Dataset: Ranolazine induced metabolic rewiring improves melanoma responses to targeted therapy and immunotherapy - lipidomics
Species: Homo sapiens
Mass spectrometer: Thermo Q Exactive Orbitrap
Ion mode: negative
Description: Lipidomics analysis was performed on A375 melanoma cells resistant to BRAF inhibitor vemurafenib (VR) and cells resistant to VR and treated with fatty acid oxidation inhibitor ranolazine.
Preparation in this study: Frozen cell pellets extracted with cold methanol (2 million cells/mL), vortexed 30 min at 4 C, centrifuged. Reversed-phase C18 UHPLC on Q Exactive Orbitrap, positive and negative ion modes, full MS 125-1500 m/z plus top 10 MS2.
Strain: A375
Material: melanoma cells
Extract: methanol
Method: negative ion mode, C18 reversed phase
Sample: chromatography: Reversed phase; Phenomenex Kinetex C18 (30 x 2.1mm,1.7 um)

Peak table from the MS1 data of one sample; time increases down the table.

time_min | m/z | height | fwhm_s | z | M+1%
4.79 | 469.030 | 1.8e4 | 5 | - | -
4.79 | 716.525 | 1.7e4 | 4 | - | -
4.80 | 844.609 | 2.8e4 | 6 | 1 | 48
4.80 | 131.034 | 2.5e4 | 13 | - | -
4.80 | 834.530 | 2.2e4 | 6 | - | -
4.80 | 483.261 | 1.7e4 | 4 | - | -
4.80 | 345.016 | 1.6e4 | 7 | - | -
4.80 | 410.988 | 1.4e4 | 4 | - | -
4.80 | 722.514 | 1.2e4 | 2 | - | -
4.81 | 788.546 | 9.9e4 | 7 | 1 | 49
4.81 | 328.985 | 1.7e4 | 7 | - | -
4.81 | 311.150 | 1.5e4 | 6 | - | -
4.81 | 255.135 | 1.2e4 | 2 | - | -
4.81 | 267.160 | 1.1e4 | 2 | - | -
4.81 | 127.075 | 1.1e4 | 2 | - | -
4.81 | 212.093 | 1.1e4 | 3 | - | -
4.81 | 283.167 | 4.2e4 | 4 | - | -
4.81 | 760.514 | 2.6e4 | 6 | 1 | 59
4.81 | 786.530 | 1.9e4 | 6 | - | -
4.81 | 200.129 | 1.6e4 | 3 | - | -
4.81 | 210.113 | 1.6e4 | 3 | - | -
4.81 | 209.129 | 1.4e4 | 3 | - | -
4.81 | 183.113 | 1.4e4 | 3 | - | -
4.81 | 180.102 | 1.4e4 | 2 | - | -
4.81 | 139.087 | 1.4e4 | 2 | - | -
4.81 | 244.156 | 1.3e4 | 2 | - | -
4.81 | 196.097 | 1.3e4 | 3 | - | -
4.81 | 151.087 | 1.1e4 | 2 | - | -
4.81 | 203.128 | 1.1e4 | 2 | - | -
4.82 | 836.544 | 2.4e4 | 6 | - | -
4.82 | 214.145 | 1.9e4 | 3 | - | -
4.82 | 288.182 | 1.4e4 | 4 | - | -
4.82 | 339.327 | 1.3e4 | 8 | - | -
4.82 | 224.129 | 1.3e4 | 2 | - | -
4.82 | 157.097 | 1.3e4 | 2 | - | -
4.83 | 246.981 | 1.9e4 | 11 | - | -
4.83 | 361.260 | 2.1e4 | 9 | - | -
4.83 | 445.354 | 1.9e4 | 7 | - | -
4.83 | 319.140 | 1.4e4 | 7 | - | -
4.83 | 283.280 | 1.3e4 | 8 | - | -
4.83 | 309.280 | 1.2e4 | 6 | - | -
4.83 | 251.202 | 1.1e4 | 9 | - | -
4.83 | 331.959 | 1.1e4 | 5 | - | -
4.85 | 403.307 | 1.8e4 | 7 | - | -
4.86 | 364.961 | 1.2e4 | 8 | - | -
4.87 | 1279.997 | 1.6e4 | 6 | - | -
4.88 | 341.270 | 1.2e4 | 3 | - | -
4.88 | 239.140 | 8.6e3 | 4 | - | -
4.89 | 210.113 | 8.9e3 | 7 | - | -
4.89 | 215.056 | 7.4e3 | 3 | - | -
4.90 | 433.318 | 1.7e4 | 8 | - | -
4.90 | 244.156 | 1.1e4 | 3 | - | -
4.90 | 288.182 | 9.9e3 | 3 | - | -
4.90 | 196.097 | 1.0e4 | 4 | - | -
4.92 | 184.061 | 8.9e3 | 5 | - | -
4.93 | 315.109 | 7.0e3 | 2 | - | -
4.93 | 125.060 | 6.5e3 | 3 | - | -
